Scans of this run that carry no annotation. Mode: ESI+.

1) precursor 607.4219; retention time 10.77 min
(101.062, 1),
(115.076, 1),
(117.094, 1),
(157.123, 1),
(175.137, 1),
(275.211, 1),
(277.228, 1),
(309.286, 8),
(310.289, 2),
(586.398, 1),
(604.084, 1),
(604.419, 1),
(604.746, 1),
(605.422, 1),
(607.422, 100)

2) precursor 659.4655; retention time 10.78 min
(117.093, 1),
(175.136, 1),
(301.218, 1),
(309.285, 8),
(310.289, 2),
(319.232, 3),
(375.256, 1),
(376.271, 1),
(545.376, 1),
(655.502, 1),
(656.442, 1),
(656.504, 8),
(656.684, 1),
(656.938, 3),
(657.192, 7),
(657.301, 1),
(657.379, 1),
(657.518, 67),
(657.692, 3),
(659.465, 100)

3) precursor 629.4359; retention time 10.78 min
(87.047, 5),
(115.077, 10),
(117.093, 18),
(133.087, 5),
(135.122, 5),
(149.136, 5),
(157.125, 7),
(175.139, 12),
(186.130, 6),
(203.096, 6),
(243.214, 6),
(261.226, 10),
(309.283, 19),
(313.280, 30),
(314.286, 7),
(319.230, 15),
(325.282, 6),
(335.267, 14),
(336.272, 7),
(337.279, 9),
(371.244, 7),
(375.257, 9),
(545.380, 7),
(615.512, 7),
(627.423, 7),
(627.470, 11),
(629.434, 100)

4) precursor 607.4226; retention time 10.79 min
(99.084, 1),
(109.105, 1),
(115.078, 2),
(117.095, 2),
(151.115, 1),
(161.135, 3),
(179.148, 5),
(277.221, 10),
(278.226, 2),
(295.233, 2),
(296.232, 1),
(309.284, 9),
(310.290, 1),
(313.278, 8),
(351.259, 9),
(352.264, 3),
(411.352, 1),
(447.301, 1),
(589.498, 8),
(590.491, 4),
(591.501, 1),
(604.077, 4),
(604.415, 3),
(604.744, 3),
(605.421, 2),
(607.421, 100)

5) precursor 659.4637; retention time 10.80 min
(115.077, 1),
(117.092, 2),
(309.284, 8),
(319.229, 3),
(339.292, 1),
(375.260, 1),
(615.514, 1),
(655.502, 8),
(656.506, 100),
(656.938, 3),
(657.187, 4),
(657.516, 69),
(657.706, 1),
(659.465, 92)

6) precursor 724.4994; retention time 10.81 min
(99.082, 5),
(101.061, 5),
(115.077, 10),
(117.093, 18),
(133.089, 4),
(157.108, 3),
(157.124, 5),
(175.135, 12),
(184.077, 10),
(186.127, 5),
(215.162, 4),
(233.177, 5),
(297.281, 5),
(309.285, 24),
(310.290, 7),
(313.205, 4),
(325.283, 4),
(371.245, 4),
(389.257, 5),
(655.506, 9),
(721.480, 8),
(722.153, 6),
(722.494, 12),
(722.999, 5),
(724.498, 100)

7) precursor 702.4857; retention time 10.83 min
(99.083, 1),
(101.063, 2),
(108.089, 1),
(115.078, 2),
(117.094, 3),
(133.088, 1),
(157.109, 1),
(157.125, 2),
(175.135, 3),
(186.126, 1),
(233.176, 2),
(309.284, 12),
(310.289, 3),
(325.284, 1),
(337.280, 1),
(371.249, 1),
(559.484, 1),
(681.467, 1),
(699.002, 1),
(699.491, 2),
(699.550, 2),
(700.481, 2),
(700.977, 1),
(702.484, 100)

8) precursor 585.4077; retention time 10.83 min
(117.092, 3),
(121.104, 1),
(157.123, 2),
(259.215, 1),
(277.223, 1),
(309.286, 8),
(310.288, 2),
(371.250, 1),
(409.277, 1),
(456.000, 1),
(476.003, 1),
(558.028, 3),
(559.030, 1),
(564.376, 1),
(583.402, 1),
(585.409, 100)

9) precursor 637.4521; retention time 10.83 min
(115.080, 1),
(117.095, 2),
(137.137, 1),
(175.140, 1),
(241.220, 1),
(262.232, 1),
(279.232, 2),
(280.241, 1),
(283.271, 1),
(309.285, 8),
(310.289, 1),
(337.282, 5),
(338.283, 5),
(339.291, 1),
(351.255, 1),
(353.275, 2),
(354.281, 1),
(371.246, 1),
(429.289, 1),
(616.511, 4),
(634.099, 2),
(634.439, 1),
(634.927, 1),
(635.176, 3),
(635.433, 2),
(635.680, 1),
(635.943, 3),
(637.451, 100)

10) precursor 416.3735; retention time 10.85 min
(122.076, 2),
(123.082, 3),
(135.083, 2),
(137.062, 1),
(150.071, 19),
(151.079, 100),
(152.083, 14),
(153.088, 1),
(163.079, 1),
(163.115, 1),
(164.087, 2),
(165.093, 1),
(177.095, 6),
(191.111, 20),
(192.114, 3),
(205.127, 3),
(413.491, 1),
(416.374, 30)

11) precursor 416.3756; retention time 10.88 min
(122.076, 3),
(123.083, 4),
(135.086, 1),
(137.062, 1),
(138.071, 1),
(150.071, 20),
(151.079, 100),
(152.084, 14),
(153.089, 1),
(163.080, 1),
(164.086, 2),
(173.103, 1),
(177.096, 4),
(191.112, 17),
(192.116, 2),
(205.129, 2),
(416.376, 24)

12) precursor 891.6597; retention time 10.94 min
(99.084, 15),
(115.080, 60),
(117.095, 100),
(157.108, 34),
(157.126, 30),
(175.138, 89),
(186.131, 40),
(215.154, 17),
(233.182, 53),
(291.227, 20),
(313.204, 12),
(331.220, 14),
(371.252, 14),
(387.248, 17),
(389.266, 32),
(445.295, 17),
(447.306, 25),
(487.343, 12),
(505.350, 18),
(563.394, 18),
(621.441, 23),
(679.482, 17),
(737.525, 21),
(795.574, 18),
(853.617, 16),
(887.628, 16),
(888.128, 18),
(888.636, 20)

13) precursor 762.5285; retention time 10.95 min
(95.090, 3),
(115.079, 2),
(117.094, 3),
(120.970, 34),
(146.001, 3),
(161.139, 2),
(164.014, 100),
(165.016, 3),
(175.141, 4),
(182.025, 5),
(184.080, 9),
(263.246, 7),
(309.286, 4),
(439.237, 12),
(440.240, 3),
(457.246, 5),
(599.523, 53),
(600.529, 23),
(601.529, 6),
(621.505, 79),
(622.508, 38),
(623.510, 10),
(639.518, 4),
(719.487, 46),
(720.491, 23),
(721.489, 5),
(760.530, 4),
(762.528, 95)

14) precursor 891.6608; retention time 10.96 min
(99.084, 22),
(108.090, 17),
(115.079, 42),
(117.094, 100),
(157.107, 35),
(157.126, 26),
(175.139, 92),
(186.130, 55),
(233.183, 66),
(244.172, 17),
(291.225, 23),
(313.207, 20),
(331.222, 16),
(389.266, 44),
(429.296, 17),
(445.290, 17),
(447.306, 40),
(505.355, 23),
(561.380, 17),
(563.391, 24),
(621.439, 27),
(679.480, 20),
(737.523, 21),
(795.569, 17),
(853.616, 15),
(887.619, 18),
(888.129, 31),
(888.637, 19)

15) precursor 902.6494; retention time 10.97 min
(99.083, 1),
(115.080, 2),
(117.095, 4),
(157.111, 1),
(157.125, 2),
(175.138, 5),
(186.130, 3),
(215.153, 3),
(233.185, 2),
(244.173, 2),
(291.226, 1),
(313.207, 2),
(331.221, 1),
(389.264, 3),
(447.305, 2),
(505.353, 2),
(563.395, 1),
(599.522, 1),
(601.537, 2),
(621.435, 1),
(737.525, 2),
(795.570, 2),
(853.615, 1),
(899.656, 2),
(900.156, 1),
(900.646, 3),
(901.145, 2),
(902.650, 100)

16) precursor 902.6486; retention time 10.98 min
(99.083, 1),
(115.079, 2),
(117.096, 6),
(157.109, 3),
(175.138, 5),
(186.130, 4),
(215.151, 3),
(233.183, 3),
(244.171, 2),
(273.193, 1),
(313.208, 1),
(331.218, 2),
(389.264, 3),
(447.308, 2),
(505.354, 3),
(563.395, 2),
(601.532, 1),
(621.441, 2),
(622.439, 1),
(679.486, 2),
(737.522, 2),
(795.563, 1),
(853.614, 1),
(899.667, 2),
(900.160, 1),
(900.597, 1),
(900.661, 3),
(902.650, 100)

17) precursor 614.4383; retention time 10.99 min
(115.079, 4),
(117.095, 3),
(309.285, 8),
(310.290, 5),
(614.438, 100)

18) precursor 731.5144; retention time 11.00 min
(99.084, 3),
(115.079, 6),
(117.096, 11),
(120.971, 4),
(137.107, 5),
(164.014, 9),
(175.137, 7),
(184.078, 25),
(215.168, 3),
(233.179, 5),
(309.286, 17),
(310.291, 5),
(325.283, 6),
(573.499, 8),
(593.534, 3),
(595.485, 10),
(693.468, 8),
(728.497, 4),
(728.540, 4),
(729.528, 7),
(731.515, 100)

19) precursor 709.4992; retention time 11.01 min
(95.089, 2),
(99.085, 1),
(101.063, 3),
(109.104, 2),
(115.078, 1),
(117.096, 2),
(121.105, 4),
(135.120, 1),
(149.136, 1),
(157.129, 3),
(175.139, 2),
(239.245, 4),
(261.228, 2),
(282.289, 2),
(304.273, 6),
(309.287, 11),
(310.287, 3),
(313.284, 4),
(335.267, 4),
(573.396, 1),
(573.505, 100),
(574.509, 7),
(706.486, 1),
(706.588, 5),
(706.833, 2),
(707.159, 2),
(707.489, 1),
(709.500, 86)

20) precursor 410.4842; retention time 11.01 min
(128.149, 2),
(156.142, 7),
(157.147, 2),
(184.082, 3),
(296.342, 2),
(408.431, 43),
(410.485, 100)

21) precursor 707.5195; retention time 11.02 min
(99.084, 12),
(101.062, 10),
(115.080, 12),
(117.094, 29),
(157.128, 26),
(175.136, 11),
(177.121, 8),
(233.184, 9),
(309.288, 80),
(310.293, 21),
(311.303, 8),
(323.305, 6),
(325.287, 7),
(429.302, 7),
(703.506, 8),
(704.004, 56),
(704.506, 81),
(704.575, 7),
(705.006, 34),
(705.504, 16),
(705.589, 100),
(706.017, 7)

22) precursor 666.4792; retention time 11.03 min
(117.096, 4),
(157.126, 3),
(309.287, 12),
(310.297, 6),
(664.478, 4),
(666.478, 100)

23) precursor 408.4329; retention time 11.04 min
(128.147, 3),
(156.143, 26),
(157.143, 3),
(184.080, 3),
(270.321, 3),
(408.433, 100)

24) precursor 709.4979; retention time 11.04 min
(95.088, 2),
(99.085, 2),
(109.105, 3),
(115.078, 2),
(117.095, 4),
(121.106, 3),
(133.106, 2),
(135.120, 1),
(157.123, 2),
(175.138, 3),
(233.178, 2),
(239.242, 5),
(261.230, 2),
(304.267, 3),
(309.289, 11),
(310.290, 3),
(313.283, 2),
(325.280, 2),
(335.267, 2),
(573.505, 100),
(574.506, 5),
(706.496, 3),
(706.585, 3),
(706.830, 5),
(707.158, 7),
(707.496, 5),
(707.828, 2),
(709.500, 58)

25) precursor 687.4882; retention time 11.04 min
(99.083, 1),
(101.064, 2),
(117.096, 2),
(157.132, 1),
(175.134, 1),
(309.289, 11),
(310.289, 3),
(311.301, 1),
(411.284, 1),
(666.968, 1),
(684.004, 1),
(685.487, 1),
(685.569, 1),
(685.986, 1),
(687.486, 100)

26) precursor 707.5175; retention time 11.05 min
(99.085, 6),
(115.079, 24),
(117.093, 14),
(157.126, 21),
(175.139, 27),
(176.139, 10),
(215.152, 6),
(233.177, 8),
(309.289, 38),
(310.295, 8),
(311.192, 8),
(313.211, 9),
(325.286, 9),
(371.259, 7),
(573.497, 6),
(703.514, 8),
(704.000, 67),
(704.509, 100),
(705.002, 56),
(705.513, 34),
(705.584, 43),
(706.010, 7)

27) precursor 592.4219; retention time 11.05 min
(101.065, 6),
(117.097, 5),
(313.285, 9),
(339.297, 14),
(589.441, 9),
(592.422, 100)

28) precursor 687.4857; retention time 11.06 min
(89.063, 1),
(99.083, 1),
(101.062, 1),
(115.078, 3),
(117.095, 2),
(157.125, 2),
(309.288, 11),
(310.290, 2),
(311.299, 1),
(323.300, 1),
(325.279, 1),
(547.491, 1),
(666.460, 1),
(685.490, 2),
(685.564, 1),
(687.485, 100)

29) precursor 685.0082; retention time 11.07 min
(99.082, 7),
(115.078, 9),
(117.094, 17),
(157.126, 14),
(175.138, 13),
(184.078, 13),
(307.276, 6),
(309.287, 98),
(310.293, 16),
(311.294, 7),
(323.307, 7),
(386.351, 6),
(680.983, 7),
(681.419, 7),
(681.484, 100),
(681.986, 95),
(682.141, 18),
(682.488, 83),
(682.798, 11),
(682.995, 63),
(683.493, 33)

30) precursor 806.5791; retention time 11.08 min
(99.084, 3),
(101.063, 3),
(115.080, 3),
(117.095, 4),
(146.986, 24),
(157.127, 7),
(164.999, 3),
(175.138, 5),
(184.079, 52),
(185.082, 11),
(186.084, 4),
(215.172, 3),
(309.285, 4),
(323.304, 3),
(597.502, 4),
(598.506, 6),
(619.490, 9),
(620.492, 17),
(621.493, 5),
(743.482, 8),
(744.488, 16),
(745.492, 4),
(802.558, 7),
(803.564, 26),
(804.212, 3),
(804.561, 74),
(805.064, 63),
(806.578, 100)

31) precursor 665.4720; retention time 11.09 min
(101.064, 2),
(115.078, 1),
(157.126, 1),
(265.261, 1),
(309.287, 11),
(310.293, 3),
(311.295, 1),
(644.456, 1),
(644.945, 1),
(663.466, 1),
(663.534, 1),
(665.471, 100)

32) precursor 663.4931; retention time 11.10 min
(97.104, 5),
(99.084, 11),
(101.061, 7),
(115.079, 7),
(117.095, 6),
(157.127, 22),
(309.288, 100),
(310.292, 37),
(323.307, 5),
(353.318, 5),
(644.445, 9),
(644.954, 5),
(659.974, 27),
(660.474, 45),
(660.544, 21),
(660.984, 18),
(661.476, 14),
(661.541, 7),
(661.793, 5)

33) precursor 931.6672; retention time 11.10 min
(115.078, 4),
(117.095, 4),
(157.110, 2),
(175.139, 4),
(185.121, 1),
(186.130, 3),
(214.144, 1),
(215.152, 2),
(233.183, 2),
(291.223, 1),
(387.247, 2),
(389.260, 2),
(429.291, 1),
(445.291, 1),
(561.382, 1),
(563.394, 1),
(599.518, 1),
(621.437, 2),
(737.518, 1),
(795.572, 1),
(911.650, 1),
(927.693, 2),
(928.182, 1),
(928.690, 3),
(929.186, 3),
(929.665, 6),
(930.159, 7),
(931.669, 100)

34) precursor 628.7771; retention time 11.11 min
(115.078, 3),
(117.095, 2),
(157.126, 2),
(173.123, 2),
(175.139, 3),
(233.184, 3),
(279.242, 1),
(293.223, 1),
(309.289, 2),
(313.208, 2),
(313.280, 5),
(387.248, 2),
(389.261, 2),
(409.284, 2),
(429.292, 2),
(445.287, 2),
(447.305, 3),
(525.865, 2),
(563.392, 2),
(591.516, 2),
(628.776, 100)

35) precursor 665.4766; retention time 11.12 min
(99.085, 1),
(101.064, 1),
(115.079, 1),
(117.095, 2),
(157.127, 1),
(158.132, 1),
(175.141, 1),
(233.180, 1),
(309.289, 10),
(310.294, 2),
(313.289, 1),
(323.302, 1),
(325.292, 1),
(387.254, 1),
(445.289, 1),
(629.392, 1),
(644.952, 1),
(662.119, 1),
(662.475, 1),
(662.769, 1),
(663.467, 1),
(663.803, 1),
(663.967, 1),
(665.476, 100)

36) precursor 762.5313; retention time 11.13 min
(101.064, 2),
(117.095, 1),
(120.971, 12),
(146.003, 1),
(164.014, 33),
(182.025, 1),
(184.080, 2),
(263.247, 2),
(309.289, 3),
(310.292, 1),
(439.238, 4),
(457.251, 2),
(599.525, 19),
(600.527, 7),
(601.533, 1),
(621.508, 27),
(622.510, 13),
(623.511, 4),
(639.515, 1),
(719.489, 18),
(720.493, 8),
(721.495, 1),
(759.530, 1),
(760.192, 2),
(760.538, 100),
(760.863, 2),
(762.532, 35)

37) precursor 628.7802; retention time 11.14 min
(115.080, 2),
(117.095, 3),
(175.139, 3),
(233.180, 2),
(261.228, 2),
(279.247, 2),
(309.289, 3),
(313.286, 10),
(314.289, 3),
(319.237, 2),
(351.239, 2),
(353.278, 2),
(389.268, 3),
(438.300, 2),
(447.306, 2),
(467.319, 2),
(505.351, 2),
(563.386, 1),
(591.521, 3),
(628.780, 100)

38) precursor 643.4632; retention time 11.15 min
(117.096, 1),
(157.127, 1),
(309.290, 7),
(310.296, 2),
(622.428, 1),
(643.464, 100)

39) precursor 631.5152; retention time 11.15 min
(175.143, 1),
(309.289, 4),
(313.279, 1),
(319.237, 6),
(320.238, 1),
(323.305, 2),
(375.266, 3),
(628.006, 1),
(628.109, 29),
(628.446, 42),
(628.782, 100),
(629.117, 96),
(629.340, 1),
(629.452, 58),
(629.787, 23),
(631.515, 88)

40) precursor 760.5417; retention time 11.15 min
(99.085, 1),
(101.063, 1),
(115.081, 1),
(117.096, 1),
(120.971, 12),
(146.001, 2),
(157.128, 2),
(164.014, 35),
(182.026, 1),
(263.247, 2),
(309.290, 8),
(310.294, 3),
(439.237, 5),
(457.250, 2),
(599.526, 20),
(600.528, 9),
(601.538, 1),
(621.509, 33),
(622.512, 12),
(623.520, 2),
(639.520, 2),
(719.491, 19),
(720.493, 8),
(757.565, 1),
(758.064, 1),
(758.539, 3),
(759.040, 2),
(760.541, 100)

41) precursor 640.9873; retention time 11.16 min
(115.080, 11),
(117.095, 6),
(137.110, 8),
(157.128, 15),
(175.143, 7),
(283.276, 12),
(309.291, 88),
(310.290, 23),
(311.302, 6),
(622.439, 13),
(637.464, 87),
(637.966, 100),
(638.117, 13),
(638.467, 46),
(638.685, 7),
(638.787, 10),
(638.969, 18),
(639.134, 7),
(639.439, 17)

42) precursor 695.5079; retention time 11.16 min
(101.062, 1),
(117.096, 2),
(157.112, 1),
(157.127, 1),
(175.140, 1),
(255.168, 1),
(309.291, 6),
(310.292, 2),
(313.207, 1),
(371.254, 1),
(447.305, 1),
(597.512, 3),
(598.519, 1),
(692.157, 13),
(692.493, 21),
(692.829, 13),
(693.165, 5),
(693.501, 4),
(693.836, 1),
(694.006, 2),
(695.508, 100)

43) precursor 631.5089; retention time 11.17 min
(309.287, 2),
(313.282, 5),
(314.286, 1),
(319.233, 13),
(320.239, 3),
(323.306, 1),
(375.261, 6),
(376.264, 1),
(628.107, 19),
(628.440, 24),
(628.777, 91),
(629.113, 93),
(629.445, 56),
(629.580, 2),
(629.782, 21),
(631.509, 100)

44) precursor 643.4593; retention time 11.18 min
(101.064, 1),
(115.080, 1),
(117.096, 2),
(157.127, 1),
(175.136, 2),
(261.144, 1),
(265.258, 1),
(309.289, 8),
(310.288, 1),
(371.264, 1),
(641.452, 2),
(643.460, 100)

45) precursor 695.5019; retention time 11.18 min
(108.088, 1),
(115.078, 1),
(117.095, 2),
(157.127, 1),
(175.139, 1),
(186.130, 1),
(233.184, 1),
(261.228, 1),
(283.272, 1),
(309.287, 6),
(310.292, 3),
(597.506, 4),
(598.511, 2),
(599.506, 1),
(613.453, 1),
(637.496, 1),
(691.815, 1),
(692.152, 10),
(692.486, 18),
(692.825, 9),
(692.983, 1),
(693.153, 6),
(693.482, 4),
(693.842, 1),
(693.990, 2),
(695.502, 100)

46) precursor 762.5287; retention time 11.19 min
(101.063, 4),
(115.078, 4),
(117.094, 7),
(120.970, 40),
(146.002, 7),
(164.013, 100),
(165.019, 4),
(175.139, 8),
(182.023, 5),
(263.243, 6),
(309.289, 5),
(325.285, 4),
(439.235, 9),
(457.246, 5),
(599.520, 51),
(600.523, 22),
(601.530, 10),
(621.503, 94),
(622.508, 38),
(623.507, 10),
(639.507, 4),
(640.515, 4),
(719.484, 51),
(720.490, 27),
(759.544, 7),
(760.535, 89),
(760.859, 4),
(762.527, 98)

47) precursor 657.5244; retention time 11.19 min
(97.069, 1),
(115.079, 3),
(117.095, 4),
(149.137, 1),
(157.129, 1),
(175.138, 1),
(177.117, 1),
(213.190, 1),
(233.178, 1),
(307.278, 1),
(309.289, 3),
(319.234, 9),
(320.238, 1),
(323.303, 1),
(339.299, 2),
(340.302, 1),
(341.230, 1),
(341.311, 2),
(375.262, 6),
(389.261, 1),
(525.867, 1),
(655.486, 2),
(655.520, 2),
(657.526, 100)

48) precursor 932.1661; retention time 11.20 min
(99.082, 1),
(115.078, 1),
(117.094, 4),
(157.108, 2),
(157.122, 1),
(175.137, 3),
(186.128, 3),
(215.151, 1),
(233.181, 2),
(244.171, 1),
(291.222, 1),
(389.262, 2),
(447.304, 2),
(505.347, 2),
(563.388, 1),
(621.435, 1),
(679.483, 1),
(737.509, 1),
(762.525, 1),
(795.568, 1),
(911.657, 1),
(928.663, 1),
(929.189, 2),
(929.687, 2),
(930.149, 1),
(930.190, 1),
(930.657, 14),
(932.167, 100)

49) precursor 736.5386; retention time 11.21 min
(95.088, 2),
(109.104, 2),
(121.104, 1),
(123.120, 3),
(133.103, 1),
(135.120, 1),
(137.135, 2),
(147.119, 1),
(164.012, 1),
(245.232, 2),
(263.243, 8),
(264.247, 1),
(306.287, 5),
(309.286, 3),
(337.281, 5),
(595.485, 1),
(599.518, 100),
(600.521, 28),
(601.523, 1),
(732.515, 1),
(733.014, 5),
(733.521, 6),
(734.025, 3),
(734.527, 2)

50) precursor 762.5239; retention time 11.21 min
(95.089, 3),
(101.064, 4),
(117.094, 7),
(120.969, 32),
(146.001, 5),
(157.127, 4),
(164.012, 85),
(175.138, 7),
(182.023, 4),
(263.243, 7),
(309.286, 5),
(439.233, 10),
(457.239, 5),
(599.518, 55),
(600.520, 22),
(601.529, 7),
(621.500, 76),
(622.502, 33),
(623.505, 9),
(639.510, 5),
(719.479, 51),
(720.482, 22),
(721.489, 4),
(759.525, 5),
(760.042, 4),
(760.530, 27),
(760.855, 4),
(762.524, 100)

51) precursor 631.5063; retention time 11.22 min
(117.095, 1),
(319.233, 4),
(375.261, 2),
(474.321, 1),
(530.387, 1),
(586.452, 1),
(628.101, 8),
(628.436, 8),
(628.774, 92),
(629.108, 100),
(629.335, 1),
(629.442, 63),
(629.583, 1),
(629.776, 24),
(631.503, 19)

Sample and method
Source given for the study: food metagenome
MS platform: maXis
Preparation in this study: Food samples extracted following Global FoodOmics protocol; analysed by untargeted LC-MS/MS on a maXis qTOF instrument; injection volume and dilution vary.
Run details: material: soylent; method: dilution 1x
Project: GFOP - subsets - Qemistree
Keywords: food, global foodomics
Repository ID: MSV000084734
